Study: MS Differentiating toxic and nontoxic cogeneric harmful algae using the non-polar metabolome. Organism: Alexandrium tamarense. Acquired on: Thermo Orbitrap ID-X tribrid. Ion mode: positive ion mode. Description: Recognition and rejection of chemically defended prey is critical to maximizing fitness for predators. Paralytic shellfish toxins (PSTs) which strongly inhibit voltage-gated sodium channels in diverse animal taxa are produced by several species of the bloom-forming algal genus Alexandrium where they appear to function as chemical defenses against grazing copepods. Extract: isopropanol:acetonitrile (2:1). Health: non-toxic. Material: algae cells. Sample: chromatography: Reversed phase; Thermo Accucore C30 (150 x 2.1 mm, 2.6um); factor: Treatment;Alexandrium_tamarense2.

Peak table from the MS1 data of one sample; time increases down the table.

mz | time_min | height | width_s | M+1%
974.583 | 2.58 | 7.3e5 | 4 | 37
652.478 | 2.58 | 6.3e5 | 4 | 38
951.507 | 2.59 | 4.7e6 | 4 | 58
409.452 | 2.59 | 3.8e6 | 3 | 29
776.462 | 2.59 | 3.5e6 | 3 | 40
395.388 | 2.60 | 1.4e6 | 4 | 24
828.547 | 2.60 | 7.7e5 | 2 | 76
678.494 | 2.61 | 2.7e6 | 4 | 49
478.389 | 2.61 | 1.5e6 | 4 | -
546.437 | 2.61 | 1.5e6 | 4 | 23
564.447 | 2.61 | 1.4e6 | 3 | 31
293.248 | 2.61 | 9.7e5 | 3 | -
776.438 | 2.62 | 3.0e6 | 3 | 44
436.342 | 2.62 | 1.9e6 | 4 | 33
767.509 | 2.62 | 1.5e6 | 3 | 58
706.525 | 2.62 | 9.0e5 | 4 | 43
748.572 | 2.62 | 6.3e5 | 3 | 45
762.588 | 2.62 | 5.8e5 | 4 | 45
806.557 | 2.62 | 5.5e5 | 3 | 61
992.682 | 2.63 | 3.5e6 | 3 | 66
442.473 | 2.63 | 3.1e6 | 3 | 26
683.449 | 2.63 | 2.5e6 | 3 | 48
769.507 | 2.63 | 1.8e6 | 3 | 50
826.532 | 2.63 | 9.4e5 | 4 | 48
896.556 | 2.63 | 7.5e5 | 5 | -
703.508 | 2.63 | 6.4e5 | 4 | 96
413.266 | 2.64 | 3.4e6 | 8 | -
936.569 | 2.64 | 3.2e6 | 3 | 52
363.335 | 2.64 | 3.0e6 | 3 | 24
744.541 | 2.64 | 1.9e6 | 3 | 45
826.604 | 2.64 | 1.9e6 | 4 | 48
806.533 | 2.64 | 1.6e6 | 3 | 43
455.334 | 2.64 | 1.5e6 | 2 | -
848.513 | 2.64 | 1.3e6 | 3 | 64
753.612 | 2.64 | 1.2e6 | 2 | 50
657.497 | 2.64 | 9.3e5 | 4 | 38
385.390 | 2.64 | 8.4e5 | 3 | -
703.680 | 2.64 | 7.1e5 | 3 | -
342.350 | 2.64 | 6.4e5 | 3 | -
465.430 | 2.64 | 5.7e5 | 4 | -
789.635 | 2.64 | 5.6e5 | 3 | -
704.510 | 2.65 | 2.4e6 | 5 | 46
343.263 | 2.65 | 1.0e6 | 3 | -
854.636 | 2.65 | 5.8e5 | 3 | 44
742.568 | 2.65 | 5.7e5 | 3 | -
804.562 | 2.66 | 3.3e6 | 4 | -
768.584 | 2.66 | 7.5e5 | 5 | 48
880.594 | 2.66 | 7.2e5 | 4 | 70
868.570 | 2.67 | 2.1e6 | 4 | 63
607.436 | 2.67 | 1.4e6 | 4 | 51
990.703 | 2.67 | 1.3e6 | 4 | 45
1032.662 | 2.67 | 8.0e5 | 3 | 76
1884.057 | 2.67 | 7.7e5 | 5 | 123
1018.646 | 2.67 | 7.5e5 | 4 | 74
637.468 | 2.67 | 6.3e5 | 4 | 43
333.242 | 2.67 | 5.9e5 | 4 | -
1879.604 | 2.67 | 5.6e5 | 2 | -
788.567 | 2.68 | 3.1e6 | 4 | 47
888.599 | 2.68 | 2.7e6 | 3 | -
875.584 | 2.68 | 1.8e6 | 3 | 50
684.484 | 2.68 | 1.8e6 | 5 | 54
880.540 | 2.68 | 1.6e6 | 4 | 44
812.605 | 2.68 | 1.4e6 | 7 | 64
755.521 | 2.68 | 1.3e6 | 3 | 55
173.448 | 2.68 | 8.4e5 | 4 | -
666.473 | 2.68 | 7.3e5 | 4 | 50
922.560 | 2.68 | 6.5e5 | 4 | 84
1709.011 | 2.68 | 5.9e5 | 3 | 95
514.410 | 2.68 | 5.8e5 | 4 | -
766.583 | 2.69 | 3.0e6 | 3 | 48
798.588 | 2.69 | 2.7e6 | 5 | 45
756.541 | 2.69 | 2.5e6 | 5 | 48
976.599 | 2.69 | 2.5e6 | 4 | 65
806.578 | 2.69 | 1.1e6 | 4 | 45
642.473 | 2.69 | 1.0e6 | 6 | 45
976.651 | 2.69 | 1.0e6 | 4 | 54
698.542 | 2.69 | 9.2e5 | 3 | -
173.449 | 2.69 | 7.8e5 | 4 | -
974.564 | 2.69 | 7.5e5 | 4 | 66
858.558 | 2.69 | 6.7e5 | 3 | 61
864.693 | 2.69 | 5.9e5 | 3 | 68
368.425 | 2.69 | 2.8e6 | 3 | 25
660.484 | 2.69 | 2.4e6 | 8 | 43
654.494 | 2.69 | 1.6e6 | 6 | 43
655.489 | 2.69 | 9.2e5 | 3 | -
690.473 | 2.69 | 8.8e5 | 6 | 54
644.489 | 2.69 | 8.8e5 | 10 | 49
668.489 | 2.69 | 8.6e5 | 9 | 50
502.410 | 2.69 | 8.2e5 | 4 | 45
543.366 | 2.69 | 6.4e5 | 4 | -
520.421 | 2.69 | 5.9e5 | 4 | -
828.599 | 2.70 | 4.3e6 | 4 | 43
593.441 | 2.70 | 2.2e6 | 3 | 31
708.484 | 2.70 | 1.9e6 | 8 | 55
654.515 | 2.70 | 1.2e6 | 2 | -
561.415 | 2.70 | 1.1e6 | 4 | 39
869.648 | 2.70 | 8.8e5 | 3 | 57
1018.813 | 2.70 | 5.7e5 | 3 | -
656.510 | 2.71 | 4.8e6 | 3 | 40
633.434 | 2.71 | 4.7e6 | 4 | 41
